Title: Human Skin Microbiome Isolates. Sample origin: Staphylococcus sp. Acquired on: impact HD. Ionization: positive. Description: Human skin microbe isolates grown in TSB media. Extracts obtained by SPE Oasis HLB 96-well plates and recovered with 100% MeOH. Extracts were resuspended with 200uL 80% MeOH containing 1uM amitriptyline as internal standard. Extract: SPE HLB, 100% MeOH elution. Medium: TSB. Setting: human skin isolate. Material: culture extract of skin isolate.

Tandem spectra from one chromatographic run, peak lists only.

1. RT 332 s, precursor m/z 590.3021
(311.2831 100)
(312.2863 25)
(244.0710 5)
(510.3422 4)

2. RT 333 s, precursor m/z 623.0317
(540.0039 100)
(623.0319 88)
(477.9855 39)
(558.0161 31)
(393.9627 25)
(475.9905 22)
(455.9832 19)
(415.9663 14)
(413.9708 14)
(331.9435 13)
(541.0078 9)
(351.9501 9)
(289.9319 7)
(457.9791 7)

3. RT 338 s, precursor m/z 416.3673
(311.2834 100)
(132.0757 71)
(312.2850 30)
(416.3677 21)
(114.0625 8)
(150.0884 7)
(133.0787 4)

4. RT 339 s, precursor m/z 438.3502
(438.3479 100)
(132.0757 61)
(395.1541 4)
(229.1374 3)

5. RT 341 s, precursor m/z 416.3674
(311.2841 100)
(132.0752 69)
(416.3683 31)
(312.2869 23)
(133.0786 12)
(114.0630 8)
(150.0873 7)
(88.0439 4)
(297.2656 4)
(313.2899 4)
(107.0564 4)
(70.0301 3)

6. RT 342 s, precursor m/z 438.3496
(438.3482 100)
(132.0759 72)
(133.0781 6)

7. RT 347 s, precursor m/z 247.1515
(124.0601 100)
(148.0630 31)
(120.0528 31)
(154.0510 25)
(107.0329 7)
(98.0295 7)
(125.0616 7)
(83.0280 5)
(212.1261 4)

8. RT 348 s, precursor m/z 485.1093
(485.1086 100)

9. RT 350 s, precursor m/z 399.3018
(311.2837 100)
(399.2995 34)
(312.2883 9)
(397.1749 9)

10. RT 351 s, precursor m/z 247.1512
(124.0596 100)
(148.0611 35)
(154.0515 17)
(120.0525 16)
(153.0435 7)
(107.0295 7)
(165.0889 6)
(70.0299 6)
(98.0281 5)

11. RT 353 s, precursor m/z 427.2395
(311.2827 100)
(427.2411 37)
(312.2866 21)
(167.0824 10)
(315.1080 8)
(301.1038 5)
(129.0778 4)
(130.9729 3)

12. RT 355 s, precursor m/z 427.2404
(311.2846 100)
(427.2379 27)
(312.2881 17)
(167.0846 8)
(171.0401 8)
(315.1102 8)

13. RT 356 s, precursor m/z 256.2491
(256.2491 100)
(102.0628 13)
(88.0440 10)
(116.0772 3)
(130.9777 2)

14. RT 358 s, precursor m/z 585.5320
(304.2504 100)
(305.2525 20)
(558.0170 4)
(306.2589 3)

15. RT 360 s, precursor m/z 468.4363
(368.3434 100)
(311.2833 56)
(468.4347 40)
(369.3460 28)
(328.3082 21)
(312.2855 17)
(102.0602 9)
(329.3093 6)
(313.2909 4)
(412.3676 4)

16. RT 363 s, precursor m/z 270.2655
(270.2658 100)
(102.0634 10)
(116.0772 5)

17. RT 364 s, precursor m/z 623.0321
(540.0031 100)
(623.0316 96)
(477.9851 39)
(558.0148 35)
(393.9630 26)
(475.9900 25)
(455.9835 20)
(413.9707 19)
(415.9662 15)
(331.9434 15)
(351.9519 9)
(541.0057 9)
(289.9312 7)
(457.9788 7)

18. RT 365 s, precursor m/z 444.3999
(311.2830 100)
(312.2856 23)
(444.3966 11)
(325.2991 5)
(313.2964 4)

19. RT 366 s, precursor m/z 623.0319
(540.0038 100)
(623.0318 94)
(477.9866 35)
(558.0151 28)
(475.9895 24)
(393.9641 20)
(455.9838 19)
(331.9437 15)
(413.9706 13)
(415.9659 13)
(541.0062 9)
(351.9512 8)
(289.9320 7)
(457.9792 6)

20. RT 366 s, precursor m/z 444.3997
(311.2839 100)
(312.2867 32)
(444.3958 11)
(339.3118 9)

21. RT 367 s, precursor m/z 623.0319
(540.0040 100)
(623.0319 88)
(477.9859 39)
(558.0161 31)
(475.9890 25)
(393.9634 24)
(455.9829 22)
(413.9698 15)
(331.9434 14)
(415.9663 12)
(541.0056 9)
(351.9507 9)
(289.9312 7)
(457.9803 7)

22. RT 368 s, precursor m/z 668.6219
(283.2497 100)
(311.2837 97)
(668.6190 37)
(284.2547 23)
(312.2910 23)
(171.0431 7)
(313.2903 6)
(149.1082 5)
(285.2547 5)
(622.0338 5)
(80.9139 4)

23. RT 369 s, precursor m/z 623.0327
(540.0044 100)
(623.0316 89)
(477.9855 37)
(558.0159 31)
(393.9648 24)
(475.9904 23)
(455.9832 20)
(413.9710 14)
(415.9681 13)
(331.9438 13)
(541.0052 10)
(351.9503 9)
(289.9315 6)
(457.9800 5)

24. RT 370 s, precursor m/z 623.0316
(540.0042 100)
(623.0318 99)
(477.9854 35)
(558.0151 33)
(475.9888 23)
(393.9634 21)
(455.9844 17)
(413.9698 16)
(415.9664 14)
(331.9441 11)
(541.0057 8)
(351.9508 8)
(457.9794 7)
(289.9302 7)

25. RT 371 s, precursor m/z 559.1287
(559.1293 100)
(355.0570 3)

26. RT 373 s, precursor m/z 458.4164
(339.3166 100)
(340.3205 27)
(458.4166 14)

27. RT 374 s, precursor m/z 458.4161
(339.3150 100)
(340.3219 32)
(458.4174 11)
(341.3218 7)
(123.0890 5)

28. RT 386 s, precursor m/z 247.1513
(124.0599 100)
(148.0633 23)
(120.0539 15)
(154.0495 13)
(98.0297 10)
(107.0315 10)
(172.0906 6)
(165.0918 6)
(125.0611 6)

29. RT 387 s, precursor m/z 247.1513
(124.0600 100)
(148.0636 23)
(120.0536 17)
(154.0498 10)
(107.0305 8)
(125.0628 7)
(165.0910 4)
(83.0269 4)
(189.0902 3)

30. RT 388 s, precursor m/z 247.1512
(124.0602 100)
(148.0632 25)
(120.0531 12)
(107.0304 12)
(165.0900 12)
(154.0490 5)
(98.0293 5)
(125.0635 4)
(83.0281 3)
